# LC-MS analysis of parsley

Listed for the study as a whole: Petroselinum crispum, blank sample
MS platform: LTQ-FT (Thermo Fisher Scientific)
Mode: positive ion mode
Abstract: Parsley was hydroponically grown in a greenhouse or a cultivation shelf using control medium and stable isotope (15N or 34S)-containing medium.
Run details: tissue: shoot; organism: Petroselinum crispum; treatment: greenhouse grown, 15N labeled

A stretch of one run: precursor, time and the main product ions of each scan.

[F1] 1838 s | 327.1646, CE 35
    [121.121,162]
    [127.088,166]
    [139.032,195]
    [149.114,158]
    [167.080,1000]
    [250.947,300]
    [252.879,662]
    [283.156,386]
    [293.127,210]
    [311.272,897]

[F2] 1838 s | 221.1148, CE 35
    [72.988,27]
    [90.894,380]
    [116.987,47]
    [175.050,49]
    [185.059,260]
    [193.053,30]
    [203.014,1000]

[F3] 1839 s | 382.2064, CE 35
    [167.011,1000]
    [277.935,146]
    [293.045,158]
    [311.204,244]
    [328.777,422]
    [346.424,122]
    [347.095,161]
    [364.122,355]
    [365.167,138]
    [368.232,74]

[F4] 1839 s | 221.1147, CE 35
    [72.897,24]
    [90.891,394]
    [117.007,37]
    [175.091,55]
    [185.021,262]
    [193.069,27]
    [203.057,1000]

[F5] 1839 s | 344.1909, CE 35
    [164.967,825]
    [165.980,513]
    [213.049,182]
    [281.039,82]
    [299.162,528]
    [309.112,77]
    [317.119,112]
    [323.297,69]
    [326.951,1000]
    [327.796,260]

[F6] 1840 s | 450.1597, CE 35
    [138.925,730]
    [150.102,428]
    [156.051,382]
    [241.137,529]
    [294.818,730]
    [300.927,1000]
    [319.159,974]
    [320.059,422]
    [404.151,897]
    [432.063,838]

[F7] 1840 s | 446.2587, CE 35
    [133.021,36]
    [134.060,21]
    [177.081,16]
    [239.109,861]
    [240.182,1000]
    [401.420,16]

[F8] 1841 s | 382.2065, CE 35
    [166.963,1000]
    [233.148,84]
    [237.242,318]
    [266.874,250]
    [279.218,241]
    [311.309,279]
    [323.061,119]
    [336.097,84]
    [364.311,870]
    [368.440,359]

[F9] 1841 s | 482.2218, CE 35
    [302.689,195]
    [311.092,202]
    [319.392,219]
    [350.032,717]
    [434.194,186]
    [436.029,179]
    [444.871,196]
    [464.032,1000]
    [464.962,827]
    [473.921,206]

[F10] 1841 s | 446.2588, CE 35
    [133.034,44]
    [134.075,21]
    [177.161,15]
    [178.172,11]
    [195.068,17]
    [239.130,880]
    [240.033,1000]
    [401.952,19]

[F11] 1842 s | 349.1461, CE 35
    [117.006,21]
    [187.120,1000]
    [229.141,19]
    [330.898,42]

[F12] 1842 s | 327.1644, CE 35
    [132.980,125]
    [216.277,157]
    [238.891,94]
    [269.234,106]
    [271.212,99]
    [282.224,105]
    [283.123,111]
    [284.280,96]
    [300.223,198]
    [310.350,1000]

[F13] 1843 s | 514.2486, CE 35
    [162.924,119]
    [321.049,198]
    [334.826,109]
    [338.758,1000]
    [352.223,122]
    [381.959,114]
    [475.963,133]
    [479.029,311]
    [496.113,475]
    [497.182,161]

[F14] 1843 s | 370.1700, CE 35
    [145.087,296]
    [188.197,440]
    [190.106,296]
    [260.267,1000]
    [322.022,310]
    [324.111,324]
    [335.198,393]
    [352.103,935]
    [353.045,277]
    [360.749,529]

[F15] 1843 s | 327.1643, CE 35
    [148.849,471]
    [216.167,116]
    [251.978,88]
    [269.101,78]
    [283.122,213]
    [309.363,331]
    [310.302,1000]
    [311.235,171]
    [313.310,130]
    [319.291,81]

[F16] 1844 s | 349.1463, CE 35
    [117.003,19]
    [187.053,1000]
    [287.728,10]
    [331.242,15]

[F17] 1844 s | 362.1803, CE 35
    [214.265,518]
    [241.977,893]
    [243.279,584]
    [286.278,535]
    [290.013,591]
    [303.128,1000]
    [319.185,444]
    [344.104,547]
    [346.974,836]
    [353.171,519]

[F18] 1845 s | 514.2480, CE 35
    [302.925,132]
    [316.977,142]
    [321.041,461]
    [327.347,149]
    [339.074,334]
    [411.805,123]
    [449.096,180]
    [478.130,208]
    [478.935,381]
    [495.994,1000]

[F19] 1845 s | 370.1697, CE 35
    [115.129,298]
    [148.972,186]
    [189.165,333]
    [190.232,1000]
    [206.175,427]
    [294.010,241]
    [324.258,418]
    [327.126,534]
    [339.779,168]
    [352.266,984]

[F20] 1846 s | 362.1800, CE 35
    [150.158,186]
    [205.127,114]
    [231.156,143]
    [244.964,80]
    [260.299,207]
    [280.977,94]
    [316.175,220]
    [334.030,79]
    [344.040,205]
    [353.197,1000]

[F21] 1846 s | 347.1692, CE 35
    [139.101,561]
    [185.067,749]
    [213.133,425]
    [277.180,414]
    [286.823,252]
    [301.263,484]
    [311.044,411]
    [317.115,178]
    [329.041,1000]
    [337.844,458]

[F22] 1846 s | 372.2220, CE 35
    [134.128,77]
    [165.004,945]
    [166.012,1000]
    [211.081,50]
    [269.069,66]
    [292.853,50]
    [312.927,75]
    [328.017,64]
    [355.268,423]
    [356.065,52]

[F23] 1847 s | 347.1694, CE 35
    [139.038,604]
    [149.072,323]
    [167.158,244]
    [185.071,491]
    [233.035,252]
    [248.297,230]
    [285.090,189]
    [301.221,288]
    [328.992,1000]
    [338.300,356]

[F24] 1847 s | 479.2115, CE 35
    [263.002,325]
    [264.037,189]
    [281.103,161]
    [299.174,134]
    [317.165,234]
    [331.142,169]
    [349.181,174]
    [408.333,121]
    [426.057,415]
    [461.120,1000]

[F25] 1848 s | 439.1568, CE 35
    [255.118,99]
    [277.136,541]
    [279.350,462]
    [301.176,244]
    [309.138,265]
    [311.181,296]
    [319.016,1000]
    [422.283,138]
    [423.144,702]
    [432.393,176]

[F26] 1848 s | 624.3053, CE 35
    [283.211,1000]
    [419.327,12]
    [420.279,29]
    [444.160,11]
    [444.790,40]
    [606.398,13]

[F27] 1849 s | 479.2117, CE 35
    [263.142,201]
    [264.044,490]
    [317.138,443]
    [347.273,254]
    [349.108,197]
    [389.385,217]
    [408.169,240]
    [426.224,605]
    [442.891,207]
    [461.117,1000]

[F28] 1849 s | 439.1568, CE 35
    [233.167,122]
    [259.121,118]
    [277.269,233]
    [278.130,116]
    [279.199,658]
    [311.056,219]
    [319.110,397]
    [344.213,157]
    [423.120,1000]
    [432.527,155]

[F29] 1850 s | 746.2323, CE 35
    [261.025,1000]
    [311.064,71]
    [370.976,96]
    [389.125,55]
    [396.933,63]
    [406.220,91]
    [407.141,56]
    [414.730,121]
    [450.979,121]
    [562.712,71]

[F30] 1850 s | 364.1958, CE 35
    [130.998,296]
    [149.087,296]
    [202.129,1000]
    [215.252,434]
    [272.699,296]
    [336.291,585]
    [350.189,453]

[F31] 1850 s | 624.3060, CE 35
    [283.149,1000]
    [419.423,19]
    [420.365,38]
    [444.951,64]
    [606.778,20]

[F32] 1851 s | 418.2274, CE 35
    [133.052,14]
    [239.108,1000]
    [400.131,16]
    [400.948,98]

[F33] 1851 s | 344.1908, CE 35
    [103.069,39]
    [133.052,15]
    [165.032,1000]
    [326.745,278]

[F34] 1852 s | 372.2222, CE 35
    [132.968,35]
    [165.125,1000]
    [326.750,16]

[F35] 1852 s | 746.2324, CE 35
    [260.993,1000]
    [287.002,77]
    [311.008,113]
    [389.238,125]
    [396.926,70]
    [406.855,141]
    [414.885,82]
    [416.990,66]
    [450.769,144]
    [562.271,76]

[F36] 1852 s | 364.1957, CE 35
    [148.948,227]
    [188.875,240]
    [218.806,184]
    [233.091,239]
    [252.964,208]
    [273.096,498]
    [317.809,241]
    [336.294,490]
    [347.289,1000]
    [355.291,264]

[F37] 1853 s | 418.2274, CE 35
    [133.018,11]
    [239.121,1000]
    [400.757,117]

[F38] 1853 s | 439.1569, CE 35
    [219.033,107]
    [275.178,264]
    [276.130,194]
    [277.209,1000]
    [305.119,175]
    [348.331,99]
    [379.165,104]
    [393.251,194]
    [395.466,147]
    [421.210,632]

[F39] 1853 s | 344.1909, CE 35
    [103.033,35]
    [165.068,1000]
    [325.332,12]
    [326.036,36]
    [326.796,250]

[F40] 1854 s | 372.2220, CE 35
    [133.092,25]
    [165.003,1000]
    [326.464,12]

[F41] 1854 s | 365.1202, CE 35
    [185.077,198]
    [203.022,290]
    [233.212,232]
    [276.224,204]
    [319.349,175]
    [327.255,303]
    [346.111,191]
    [347.028,1000]
    [350.384,226]
    [355.727,157]

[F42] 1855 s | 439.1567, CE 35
    [274.992,501]
    [276.239,362]
    [277.237,1000]
    [291.143,147]
    [305.154,249]
    [357.186,208]
    [394.990,226]
    [420.758,616]
    [421.421,725]
    [428.955,229]

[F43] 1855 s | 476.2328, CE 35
    [164.967,1000]
    [326.238,56]
    [326.922,221]
    [440.447,15]
    [458.109,43]
    [459.230,11]

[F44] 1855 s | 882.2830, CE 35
    [475.377,280]
    [502.000,317]
    [546.316,1000]
    [570.549,295]
    [577.341,214]
    [584.145,296]
    [648.299,417]
    [692.704,394]
    [741.409,547]

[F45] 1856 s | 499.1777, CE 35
    [481.185,1000]

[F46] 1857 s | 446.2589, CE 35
    [132.986,31]
    [177.057,12]
    [239.159,1000]

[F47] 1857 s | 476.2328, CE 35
    [165.052,1000]
    [325.854,30]
    [326.956,231]
    [346.274,10]
    [367.310,11]
    [443.021,13]
    [458.254,26]

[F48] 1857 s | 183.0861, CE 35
    [68.897,29]
    [98.876,24]
    [111.083,32]
    [123.035,14]
    [129.051,105]
    [136.956,30]
    [141.928,72]
    [146.978,555]
    [155.029,24]
    [165.056,1000]

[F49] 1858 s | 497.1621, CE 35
    [335.141,1000]
    [336.204,84]
    [347.218,84]
    [349.036,171]
    [365.066,263]
    [366.665,128]
    [417.295,86]
    [435.212,84]
    [461.835,95]
    [479.183,503]

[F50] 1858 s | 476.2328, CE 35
    [164.901,48]
    [175.027,185]
    [239.151,93]
    [262.938,765]
    [347.284,63]
    [388.961,225]
    [407.140,223]
    [424.372,167]
    [425.141,1000]
    [460.151,403]

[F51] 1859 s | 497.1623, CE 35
    [313.080,51]
    [316.851,62]
    [335.256,1000]
    [349.198,154]
    [365.049,79]
    [367.208,147]
    [420.923,63]
    [461.308,122]
    [478.415,334]
    [479.288,372]

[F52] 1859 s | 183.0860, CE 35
    [68.937,32]
    [98.982,28]
    [111.039,29]
    [123.007,13]
    [128.942,97]
    [136.972,32]
    [141.927,61]
    [147.069,549]
    [155.062,26]
    [164.960,1000]

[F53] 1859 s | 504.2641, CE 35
    [165.039,1000]
    [178.132,11]
    [281.129,11]
    [326.264,16]
    [326.974,34]
    [342.181,18]
    [372.128,14]
    [486.249,47]

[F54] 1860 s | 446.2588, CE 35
    [132.962,23]
    [239.137,1000]

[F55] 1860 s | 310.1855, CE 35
    [112.860,61]
    [148.068,109]
    [179.862,74]
    [208.198,92]
    [266.176,1000]
    [281.947,72]
    [283.144,75]
    [292.067,401]
    [292.995,581]
    [300.927,158]

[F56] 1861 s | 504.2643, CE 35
    [164.936,1000]
    [326.693,46]
    [341.186,31]
    [342.222,24]
    [372.120,10]
    [486.264,28]
    [487.237,10]

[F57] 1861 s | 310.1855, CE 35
    [112.884,37]
    [180.144,36]
    [181.022,59]
    [208.191,98]
    [265.136,47]
    [266.259,1000]
    [278.222,40]
    [283.113,105]
    [292.061,221]
    [292.954,425]

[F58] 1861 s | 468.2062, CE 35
    [166.913,266]
    [230.825,225]
    [248.922,222]
    [306.161,308]
    [378.219,276]
    [379.187,447]
    [396.806,1000]
    [414.442,398]
    [415.085,342]
    [450.239,395]

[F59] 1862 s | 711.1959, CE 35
    [260.148,454]
    [331.057,773]
    [365.076,772]
    [534.025,570]
    [579.156,719]
    [593.527,1000]
    [621.372,754]
    [652.126,489]
    [692.516,647]
    [693.284,773]

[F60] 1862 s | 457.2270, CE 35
    [249.241,135]
    [263.133,137]
    [289.178,303]
    [293.048,199]
    [295.014,243]
    [304.993,269]
    [324.983,146]
    [349.133,265]
    [413.057,163]
    [439.103,1000]
